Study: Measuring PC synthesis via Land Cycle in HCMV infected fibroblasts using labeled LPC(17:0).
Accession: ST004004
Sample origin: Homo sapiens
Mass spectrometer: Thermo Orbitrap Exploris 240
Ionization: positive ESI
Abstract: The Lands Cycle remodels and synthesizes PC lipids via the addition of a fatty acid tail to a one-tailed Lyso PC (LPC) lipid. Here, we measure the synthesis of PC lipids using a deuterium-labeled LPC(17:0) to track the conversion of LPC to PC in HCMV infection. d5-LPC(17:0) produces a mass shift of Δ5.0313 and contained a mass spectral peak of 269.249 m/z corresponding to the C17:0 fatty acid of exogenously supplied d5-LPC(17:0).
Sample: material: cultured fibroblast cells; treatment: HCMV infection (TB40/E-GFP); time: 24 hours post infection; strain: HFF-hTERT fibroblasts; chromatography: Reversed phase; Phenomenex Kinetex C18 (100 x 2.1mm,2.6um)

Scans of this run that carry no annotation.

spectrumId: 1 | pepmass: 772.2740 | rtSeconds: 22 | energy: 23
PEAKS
- 92.876 <1.000>
- 104.922 <0.877>
- 106.031 <0.998>
- 189.195 <0.875>
- 461.095 <0.843>
- 467.248 <0.894>
- 572.189 <0.894>

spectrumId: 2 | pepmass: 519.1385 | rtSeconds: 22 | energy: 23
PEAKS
- 55.044 <0.600>
- 102.890 <0.560>
- 149.007 <0.624>
- 162.855 <0.504>
- 299.061 <1.000>

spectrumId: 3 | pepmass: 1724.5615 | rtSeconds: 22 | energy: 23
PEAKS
- 422.401 <0.888>
- 790.604 <1.000>
- 908.622 <0.940>
- 1068.249 <0.873>
- 1589.820 <0.929>

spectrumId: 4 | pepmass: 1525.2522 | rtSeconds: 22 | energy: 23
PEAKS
- 202.089 <1.000>
- 207.219 <0.589>
- 234.797 <0.585>
- 268.613 <0.658>
- 286.890 <0.566>
- 687.143 <0.619>
- 702.269 <0.612>
- 734.293 <0.590>
- 937.378 <0.635>
- 1385.531 <0.591>

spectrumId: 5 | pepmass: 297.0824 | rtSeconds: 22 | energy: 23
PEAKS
- 55.897 <0.938>
- 68.981 <0.944>
- 80.910 <0.989>
- 87.062 <0.995>
- 201.882 <0.951>
- 236.032 <1.000>

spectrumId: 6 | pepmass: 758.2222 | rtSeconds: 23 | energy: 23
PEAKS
- 167.056 <0.121>
- 221.085 <0.152>
- 239.095 <0.192>
- 281.051 <0.243>
- 299.062 <1.000>
- 355.070 <0.415>
- 359.029 <0.279>
- 415.037 <0.425>
- 429.089 <0.512>
- 503.107 <0.462>

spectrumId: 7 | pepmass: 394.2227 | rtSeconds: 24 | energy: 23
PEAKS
- 96.009 <0.946>
- 140.120 <0.950>
- 263.791 <0.940>
- 275.985 <1.000>

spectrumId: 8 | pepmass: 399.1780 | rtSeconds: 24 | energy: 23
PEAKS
- 50.020 <0.021>
- 74.963 <0.031>
- 111.076 <0.021>
- 121.856 <0.027>
- 260.210 <0.027>
- 347.045 <0.024>
- 347.346 <0.028>
- 399.177 <1.000>

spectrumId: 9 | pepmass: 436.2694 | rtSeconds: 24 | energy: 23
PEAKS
- 88.978 <0.881>
- 123.853 <0.775>
- 252.800 <1.000>
- 270.828 <0.810>
- 365.320 <0.966>

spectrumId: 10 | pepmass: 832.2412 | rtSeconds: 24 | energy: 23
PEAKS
- 158.869 <0.105>
- 221.085 <0.157>
- 239.096 <0.192>
- 281.051 <0.179>
- 299.062 <0.364>
- 355.070 <1.000>
- 415.037 <0.139>
- 429.088 <0.200>
- 503.108 <0.122>
- 764.790 <0.086>

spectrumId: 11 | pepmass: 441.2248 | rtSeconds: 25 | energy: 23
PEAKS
- 106.845 <0.038>
- 139.100 <0.044>
- 202.089 <0.072>
- 317.673 <0.039>
- 380.864 <0.038>
- 441.225 <1.000>

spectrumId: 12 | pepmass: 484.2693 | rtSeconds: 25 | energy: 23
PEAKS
- 57.973 <0.508>
- 64.057 <0.425>
- 427.941 <0.526>
- 484.276 <1.000>

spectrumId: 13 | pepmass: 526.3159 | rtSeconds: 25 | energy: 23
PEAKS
- 61.057 <0.866>
- 81.919 <1.000>
- 103.882 <0.843>
- 194.243 <0.927>
- 253.883 <0.895>
- 334.837 <0.876>
- 485.894 <0.856>
- 511.072 <0.875>

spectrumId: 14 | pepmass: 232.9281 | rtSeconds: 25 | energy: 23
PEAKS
- 67.080 <1.000>

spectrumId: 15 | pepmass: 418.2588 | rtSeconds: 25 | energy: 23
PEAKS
- 58.580 <0.860>
- 74.010 <0.869>
- 136.772 <0.990>
- 255.916 <0.955>
- 286.382 <0.859>
- 300.106 <1.000>

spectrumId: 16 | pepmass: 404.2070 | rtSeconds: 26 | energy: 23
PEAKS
- 63.997 <1.000>
- 66.907 <0.862>
- 185.232 <0.854>
- 209.945 <0.886>
- 231.976 <0.902>
- 263.768 <0.795>
- 313.797 <0.869>
- 354.940 <0.899>
- 360.660 <0.865>

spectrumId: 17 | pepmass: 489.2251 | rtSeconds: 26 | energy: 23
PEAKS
- 56.922 <0.064>
- 57.929 <0.063>
- 121.009 <0.072>
- 144.829 <0.063>
- 235.248 <0.070>
- 356.208 <0.069>
- 418.998 <0.067>
- 426.201 <0.070>
- 440.748 <0.078>
- 489.225 <1.000>

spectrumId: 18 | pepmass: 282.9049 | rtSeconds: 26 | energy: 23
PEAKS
- 51.230 <0.894>
- 54.334 <0.939>
- 58.025 <0.782>
- 64.793 <0.861>
- 66.306 <1.000>
- 85.587 <0.981>
- 107.229 <0.832>
- 110.824 <0.950>
- 114.464 <0.923>
- 180.166 <0.940>

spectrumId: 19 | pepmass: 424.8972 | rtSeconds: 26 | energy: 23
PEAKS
- 85.101 <0.845>
- 123.038 <1.000>
- 155.992 <0.836>
- 310.279 <0.969>

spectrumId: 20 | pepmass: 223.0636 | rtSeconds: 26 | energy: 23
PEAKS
- 55.628 <0.122>
- 70.730 <0.134>
- 91.649 <0.148>
- 130.357 <0.128>
- 223.064 <1.000>

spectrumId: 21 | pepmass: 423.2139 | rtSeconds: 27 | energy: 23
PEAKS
- 90.887 <0.076>
- 176.049 <0.074>
- 187.118 <0.070>
- 313.912 <0.077>
- 408.176 <0.076>
- 423.214 <1.000>

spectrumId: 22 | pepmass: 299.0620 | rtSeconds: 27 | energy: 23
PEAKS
- 100.013 <0.853>
- 101.937 <0.902>
- 121.006 <1.000>
- 257.852 <0.919>

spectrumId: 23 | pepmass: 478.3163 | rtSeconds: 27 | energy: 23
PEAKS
- 53.664 <0.776>
- 62.164 <0.875>
- 67.451 <0.768>
- 68.321 <0.834>
- 148.727 <1.000>
- 150.625 <0.955>
- 154.360 <0.778>
- 271.173 <0.846>
- 367.570 <0.974>
- 381.140 <0.909>

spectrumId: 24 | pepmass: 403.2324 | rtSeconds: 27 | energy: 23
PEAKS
- 127.064 <0.521>
- 155.092 <0.550>
- 158.980 <0.589>
- 205.024 <0.661>
- 353.945 <1.000>

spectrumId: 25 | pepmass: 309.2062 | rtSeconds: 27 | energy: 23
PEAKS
- 81.094 <0.800>
- 169.135 <1.000>
- 210.048 <0.861>
- 217.751 <0.797>

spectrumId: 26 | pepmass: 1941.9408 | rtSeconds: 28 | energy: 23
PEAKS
- 168.782 <0.892>
- 191.484 <0.942>
- 304.706 <0.910>
- 316.923 <0.905>
- 447.731 <0.854>
- 485.091 <0.974>
- 616.635 <0.809>
- 772.701 <0.991>
- 853.997 <0.882>
- 1179.289 <1.000>

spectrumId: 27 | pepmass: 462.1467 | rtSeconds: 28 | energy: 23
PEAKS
- 86.942 <0.862>
- 94.064 <0.851>
- 110.893 <0.864>
- 128.998 <0.887>
- 192.816 <0.978>
- 297.850 <1.000>

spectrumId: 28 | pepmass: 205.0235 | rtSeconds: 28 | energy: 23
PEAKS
- 88.978 <0.213>
- 107.102 <0.143>
- 202.843 <0.098>
- 205.023 <1.000>

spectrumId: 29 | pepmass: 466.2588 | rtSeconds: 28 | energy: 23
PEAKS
- 55.938 <0.876>
- 103.515 <0.863>
- 177.526 <1.000>
- 194.995 <0.904>
- 415.278 <0.984>

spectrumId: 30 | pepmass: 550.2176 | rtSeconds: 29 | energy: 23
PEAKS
- 189.777 <0.918>
- 248.309 <0.952>
- 265.018 <0.838>
- 306.223 <1.000>
- 309.325 <0.858>
- 345.025 <0.866>
- 421.762 <0.873>
